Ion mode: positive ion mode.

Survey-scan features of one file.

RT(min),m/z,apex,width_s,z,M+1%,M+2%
15.71,702.523,9.9e1,37,-,-,-
15.71,579.556,8.9e1,6,-,-,-
15.71,581.564,7.2e1,4,-,-,-
15.71,778.533,6.4e1,6,-,-,-
15.71,531.456,6.0e1,5,-,-,-
15.71,450.393,5.8e1,5,-,-,-
15.71,499.502,4.9e1,7,-,-,-
15.71,460.369,4.2e1,5,-,-,-
15.71,368.309,3.7e1,3,-,-,-
15.72,535.489,1.2e2,14,-,-,-
15.72,498.488,1.1e2,4,-,-,-
15.72,452.395,9.5e1,9,-,-,-
15.72,484.481,8.8e1,39,-,-,-
15.72,568.570,8.8e1,5,1,54,-
15.72,567.555,8.2e1,15,-,-,-
15.72,487.369,8.1e1,3,-,-,-
15.72,379.303,7.6e1,9,-,-,-
15.72,638.629,7.0e1,8,-,-,-
15.72,559.490,6.5e1,8,-,-,-
15.72,631.577,5.4e1,3,-,-,-
15.72,149.028,4.4e1,5,-,-,-
15.72,487.246,4.4e1,7,-,-,-
15.72,533.350,3.8e1,3,-,-,-
15.73,616.565,1.0e2,10,-,-,-
15.73,544.478,9.1e1,10,-,-,-
15.73,481.444,7.7e1,32,-,-,-
15.73,716.536,7.4e1,8,-,-,-
15.73,527.418,7.2e1,10,-,-,-
15.73,462.391,5.3e1,8,-,-,-
15.73,419.327,4.7e1,3,-,-,-
15.73,663.629,4.6e1,3,-,-,-
15.73,448.367,4.6e1,5,-,-,-
15.73,393.308,4.4e1,3,-,-,-
15.73,349.285,4.3e1,6,-,-,-
15.73,752.484,3.2e1,4,-,-,-
15.74,547.482,9.7e1,6,-,-,-
15.74,502.430,5.8e1,5,-,-,-
15.74,675.638,4.9e1,4,-,-,-
15.74,458.354,4.3e1,5,-,-,-
15.74,655.558,4.2e1,10,-,-,-
15.75,608.594,1.2e2,7,-,-,-
15.75,558.492,1.0e2,5,-,-,-
15.75,533.467,9.9e1,7,-,-,-
15.75,596.595,9.4e1,11,-,-,-
15.75,530.451,9.3e1,9,-,-,-
15.75,746.551,9.0e1,24,-,-,-
15.75,646.607,7.9e1,9,-,-,-
15.75,516.435,7.7e1,7,-,-,-
15.75,664.645,7.4e1,10,-,-,-
15.75,486.253,7.2e1,17,-,-,-
15.75,467.419,6.5e1,6,-,-,-
15.75,476.410,6.5e1,9,-,-,-
15.75,674.638,6.4e1,3,-,-,-
15.75,860.496,5.0e1,3,1,52,-
15.75,528.547,4.7e1,7,-,-,-
15.75,620.590,1.2e2,20,-,-,-
15.75,492.444,1.1e2,18,-,-,-
15.75,466.417,1.1e2,23,-,-,-
15.75,632.593,1.0e2,10,-,-,-
15.75,357.261,1.0e2,26,-,-,-
15.75,478.425,9.3e1,35,-,-,-
15.75,567.543,9.0e1,9,-,-,-
15.75,644.582,8.0e1,4,-,-,-
15.75,470.462,7.7e1,25,-,-,-
15.75,626.541,6.6e1,7,-,-,-
15.75,486.379,4.8e1,6,-,-,-
15.76,563.520,1.3e2,20,-,-,-
15.76,396.328,1.1e2,16,-,-,-
15.76,401.282,1.1e2,31,-,-,-
15.76,636.622,1.1e2,4,-,-,-
15.76,335.273,1.0e2,5,-,-,-
15.76,366.319,8.1e1,4,-,-,-
15.76,650.643,7.2e1,4,-,-,-
15.76,515.406,6.7e1,7,-,-,-
15.76,421.341,6.6e1,7,-,-,-
15.76,463.390,6.5e1,4,-,-,-
15.76,682.597,5.9e1,5,-,-,-
15.76,866.522,5.6e1,8,-,-,-
15.76,717.541,5.0e1,5,-,-,-
15.76,336.288,4.8e1,5,-,-,-
15.76,217.108,4.3e1,13,-,-,-
15.76,426.390,4.0e1,6,-,-,-
15.77,505.436,8.4e1,13,-,-,-
15.77,479.424,7.8e1,12,-,-,-
15.77,447.353,7.4e1,5,-,-,-
15.77,491.429,6.7e1,7,-,-,-
15.77,517.441,6.4e1,3,-,-,-
15.77,460.360,5.7e1,4,-,-,-
15.77,429.312,5.0e1,10,-,-,-
15.77,555.449,5.0e1,5,-,-,-
15.77,483.372,3.6e1,3,-,-,-
15.77,954.541,3.3e1,5,-,-,-
15.78,526.523,1.2e2,44,-,-,-
15.78,452.403,9.8e1,4,-,-,-
15.78,141.984,9.4e1,26,-,-,-
15.78,504.435,8.9e1,5,-,-,-
15.78,493.440,8.4e1,19,-,-,-
15.78,397.328,6.3e1,4,-,-,-
15.78,499.497,5.2e1,4,-,-,-
15.78,707.474,4.9e1,5,-,-,-
15.78,487.254,4.7e1,10,-,-,-
15.78,661.619,4.5e1,10,-,-,-
15.78,542.549,4.2e1,8,-,-,-
15.78,940.553,3.9e1,13,-,-,-
15.78,753.511,3.7e1,3,-,-,-
15.78,413.373,3.3e1,4,-,-,-
15.78,378.308,3.2e1,8,-,-,-
15.79,934.615,1.3e2,14,-,-,-
15.79,561.506,1.0e2,14,-,-,-
15.79,397.216,8.9e1,5,-,-,-
15.79,495.451,8.6e1,6,-,-,-
15.79,473.352,7.7e1,7,-,-,-
15.79,619.579,7.6e1,6,-,-,-
15.79,672.620,6.3e1,23,-,-,-
15.79,613.525,6.0e1,8,-,-,-
15.79,645.593,5.5e1,4,-,-,-
15.79,409.345,5.4e1,7,-,-,-
15.79,434.357,4.6e1,8,-,-,-
15.79,694.613,4.0e1,5,-,-,-
15.80,529.411,1.1e2,13,-,-,-
15.80,182.966,1.0e2,16,-,-,-
15.80,589.530,1.0e2,10,-,-,-
15.80,465.393,9.4e1,9,-,-,-
15.80,397.209,9.1e1,7,-,-,-
15.80,410.924,7.7e1,4,-,-,-
15.80,555.547,6.3e1,7,-,-,-
15.80,906.562,6.2e1,10,-,-,-
15.80,313.240,5.9e1,14,-,-,-
15.80,946.612,5.0e1,10,-,-,-
15.80,712.639,4.4e1,6,-,-,-
15.80,444.338,4.1e1,6,-,-,-
15.80,535.480,1.3e2,6,-,-,-
15.80,526.415,1.2e2,7,-,-,-
15.80,523.492,1.1e2,4,-,-,-
15.80,507.458,1.1e2,7,-,-,-
15.80,441.354,8.9e1,8,-,-,-
15.80,607.579,7.7e1,23,-,-,-
15.80,421.347,7.0e1,12,-,-,-
15.80,411.351,6.9e1,8,-,-,-
15.80,425.364,6.7e1,8,-,-,-
15.80,641.543,6.0e1,10,-,-,-
15.80,633.595,5.9e1,8,-,-,-
15.80,651.641,5.9e1,5,-,-,-
15.80,790.571,5.8e1,10,-,-,-
15.80,533.359,5.2e1,4,-,-,-
15.80,394.337,5.1e1,14,-,-,-
15.80,663.455,5.0e1,5,-,-,-
15.80,751.491,4.3e1,3,-,-,-
15.80,680.681,4.2e1,4,-,-,-
15.80,702.681,3.8e1,12,-,-,-
15.80,322.291,3.6e1,7,-,-,-
15.80,486.494,3.3e1,2,-,-,-
15.81,507.450,1.1e2,7,-,-,-
15.81,646.599,1.1e2,6,-,-,-
15.81,624.626,8.9e1,13,-,-,-
15.81,487.374,8.4e1,8,-,-,-
15.81,635.603,7.9e1,10,-,-,-
15.81,468.373,7.8e1,6,-,-,-
15.81,415.295,7.0e1,4,-,-,-
15.81,631.566,6.6e1,6,-,-,-
15.81,747.551,6.0e1,5,-,-,-
15.81,556.565,4.9e1,10,-,-,-
15.81,632.439,4.3e1,4,-,-,-
15.81,527.540,3.7e1,5,-,-,-
15.82,658.494,1.2e2,7,-,-,-
15.82,644.588,8.6e1,6,-,-,-
15.82,559.480,7.8e1,11,-,-,-
15.82,700.547,7.7e1,6,-,-,-
15.82,674.633,7.0e1,5,-,-,-
15.82,448.377,4.8e1,4,-,-,-
15.82,688.658,4.6e1,12,-,-,-
15.82,367.309,4.5e1,5,-,-,-
15.82,513.516,4.3e1,5,-,-,-
15.82,935.623,4.2e1,6,-,-,-
15.82,860.504,3.7e1,8,-,-,-
15.82,689.647,3.5e1,4,-,-,-
15.83,512.506,1.3e2,46,-,-,-
15.83,480.434,1.2e2,2,-,-,-
15.83,556.452,1.2e2,3,-,-,-
15.83,603.541,1.0e2,5,-,-,-
15.83,545.463,8.1e1,10,-,-,-
15.83,491.416,7.9e1,5,-,-,-
15.83,501.400,7.5e1,7,-,-,-
15.83,490.426,7.1e1,6,-,-,-
15.83,514.424,5.5e1,9,-,-,-
15.83,630.462,5.3e1,9,-,-,-
15.83,365.286,5.2e1,21,-,-,-
15.83,500.405,5.1e1,4,-,-,-
15.83,431.323,4.0e1,6,-,-,-
15.84,563.513,1.2e2,19,-,-,-
15.84,568.568,1.1e2,4,-,-,-
15.84,243.884,8.9e1,15,-,-,-
15.84,599.501,7.5e1,5,-,-,-
15.84,693.634,5.4e1,5,-,-,-
15.84,419.325,4.8e1,12,-,-,-
15.84,657.571,4.5e1,3,-,-,-
15.84,935.608,4.0e1,5,-,-,-
15.84,393.309,3.9e1,6,-,-,-
15.85,509.465,1.2e2,11,-,-,-
15.85,406.926,1.1e2,10,-,-,-
